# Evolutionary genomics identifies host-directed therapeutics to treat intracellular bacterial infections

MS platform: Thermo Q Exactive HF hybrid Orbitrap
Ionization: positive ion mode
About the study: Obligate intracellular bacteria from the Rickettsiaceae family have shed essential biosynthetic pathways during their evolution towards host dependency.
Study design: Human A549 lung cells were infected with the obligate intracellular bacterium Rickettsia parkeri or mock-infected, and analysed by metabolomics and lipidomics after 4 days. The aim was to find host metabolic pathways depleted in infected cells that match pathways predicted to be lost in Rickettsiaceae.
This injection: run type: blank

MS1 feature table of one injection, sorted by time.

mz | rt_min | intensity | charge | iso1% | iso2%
571.4608 | 5.77 | 1.1e5 | - | - | -
867.5230 | 5.77 | 8.4e4 | - | - | -
529.3870 | 5.77 | 8.1e4 | - | - | -
221.1172 | 5.77 | 8.0e4 | - | - | -
237.1120 | 5.77 | 7.4e4 | - | - | -
385.3787 | 5.77 | 7.2e4 | - | - | -
404.2641 | 5.77 | 6.9e4 | - | - | -
557.4455 | 5.77 | 6.8e4 | - | - | -
224.1758 | 5.77 | 3.4e5 | - | - | -
418.2798 | 5.77 | 2.9e5 | - | - | -
611.1847 | 5.77 | 1.5e5 | - | - | -
553.4229 | 5.77 | 7.4e4 | 1 | 52 | -
604.5140 | 5.77 | 7.1e4 | - | - | -
506.4205 | 5.78 | 1.7e5 | - | - | -
301.7881 | 5.78 | 1.2e5 | - | - | -
879.5327 | 5.78 | 3.1e5 | 1 | 49 | -
492.4048 | 5.78 | 2.3e5 | - | - | -
608.5268 | 5.78 | 1.2e5 | 1 | 36 | -
816.3676 | 5.78 | 9.2e4 | - | - | -
594.5095 | 5.78 | 8.6e4 | - | - | -
1108.3832 | 5.78 | 7.5e4 | - | - | -
797.4540 | 5.79 | 4.1e5 | - | - | -
823.4703 | 5.79 | 1.2e5 | - | - | -
865.5170 | 5.80 | 4.2e5 | 1 | 47 | -
664.5864 | 5.80 | 3.8e5 | 1 | 41 | -
301.7930 | 5.80 | 1.4e5 | - | - | -
636.5561 | 5.80 | 1.3e5 | - | - | -
384.3470 | 5.80 | 6.9e4 | - | - | -
464.4309 | 5.80 | 6.9e4 | - | - | -
412.2541 | 5.80 | 8.2e4 | - | - | -
809.4546 | 5.81 | 1.0e5 | 1 | 43 | -
802.4095 | 5.81 | 2.5e5 | 1 | 33 | -
798.4586 | 5.81 | 1.4e5 | - | - | -
584.5610 | 5.82 | 1.7e5 | 1 | 46 | -
762.3428 | 5.82 | 1.4e5 | 1 | 47 | -
654.6399 | 5.82 | 6.5e4 | 1 | 54 | -
718.5377 | 5.83 | 8.4e4 | - | - | -
562.5402 | 5.83 | 1.1e5 | - | - | -
813.4492 | 5.84 | 1.1e5 | 1 | 50 | -
769.4234 | 5.84 | 1.1e5 | 1 | 40 | -
638.6088 | 5.84 | 1.2e5 | 1 | 49 | -
942.7085 | 5.85 | 7.2e4 | - | - | -
936.7495 | 5.85 | 1.8e5 | 1 | 65 | 27
414.2656 | 5.85 | 1.1e5 | - | - | -
774.3785 | 5.85 | 8.0e4 | - | - | -
538.5192 | 5.86 | 1.9e5 | 1 | 47 | -
596.5254 | 5.86 | 1.7e5 | - | - | -
571.4327 | 5.86 | 1.3e5 | - | - | -
666.6028 | 5.86 | 1.1e5 | 1 | 51 | -
601.4770 | 5.86 | 8.9e4 | - | - | -
637.5587 | 5.86 | 7.8e4 | - | - | -
818.4062 | 5.86 | 7.4e4 | 1 | 51 | -
768.5527 | 5.87 | 1.8e5 | 1 | 53 | -
941.7049 | 5.87 | 9.9e4 | - | - | -
668.6186 | 5.87 | 3.4e5 | 1 | 46 | 12
566.4784 | 5.87 | 1.3e5 | - | - | -
680.6186 | 5.87 | 7.1e4 | - | - | -
746.3469 | 5.88 | 2.4e5 | 1 | 39 | -
767.4071 | 5.89 | 2.0e5 | 1 | 37 | -
964.7808 | 5.89 | 1.3e5 | 1 | 67 | -
744.3314 | 5.89 | 1.2e5 | 1 | 34 | -
744.5534 | 5.89 | 8.1e4 | 1 | 45 | -
808.4337 | 5.89 | 8.0e4 | - | - | -
693.3706 | 5.89 | 7.3e4 | - | - | -
772.3626 | 5.89 | 1.2e5 | - | - | -
741.3916 | 5.89 | 8.7e4 | 1 | 34 | -
739.3763 | 5.89 | 8.4e4 | - | - | -
233.0783 | 5.90 | 6.7e4 | - | - | -
254.1725 | 5.91 | 2.0e5 | - | - | -
258.2790 | 5.91 | 7.4e4 | - | - | -
338.3415 | 5.91 | 1.6e5 | - | - | -
513.4190 | 5.91 | 1.0e5 | - | - | -
325.2009 | 5.92 | 1.0e5 | - | - | -
572.4363 | 5.92 | 7.4e4 | - | - | -
376.2328 | 5.92 | 7.0e4 | - | - | -
620.5819 | 5.93 | 1.2e5 | - | - | -
372.1840 | 5.93 | 7.8e4 | - | - | -
368.2642 | 5.93 | 7.0e4 | - | - | -
494.3585 | 5.93 | 6.7e4 | - | - | -
648.5561 | 5.93 | 3.7e5 | 1 | 52 | -
597.5919 | 5.93 | 2.4e5 | - | - | -
437.2575 | 5.93 | 2.4e5 | - | - | -
322.2850 | 5.93 | 1.2e5 | - | - | -
337.2348 | 5.93 | 1.2e5 | - | - | -
538.2438 | 5.93 | 7.9e4 | - | - | -
578.4774 | 5.94 | 3.4e5 | - | - | -
583.4333 | 5.94 | 3.0e5 | 1 | 47 | -
332.2904 | 5.94 | 2.5e5 | - | - | -
662.5716 | 5.94 | 2.4e5 | 1 | 40 | -
485.4676 | 5.94 | 2.1e5 | 1 | 34 | -
239.1488 | 5.94 | 1.5e5 | - | - | -
468.4411 | 5.94 | 1.5e5 | - | - | -
410.4354 | 5.94 | 1.2e5 | - | - | -
561.4508 | 5.94 | 1.1e5 | - | - | -
541.4503 | 5.94 | 7.7e4 | - | - | -
415.2112 | 5.94 | 7.1e4 | - | - | -
368.4249 | 5.94 | 2.2e5 | - | - | -
285.1306 | 5.94 | 2.1e5 | - | - | -
425.3663 | 5.94 | 2.0e5 | - | - | -
296.2195 | 5.94 | 1.9e5 | - | - | -
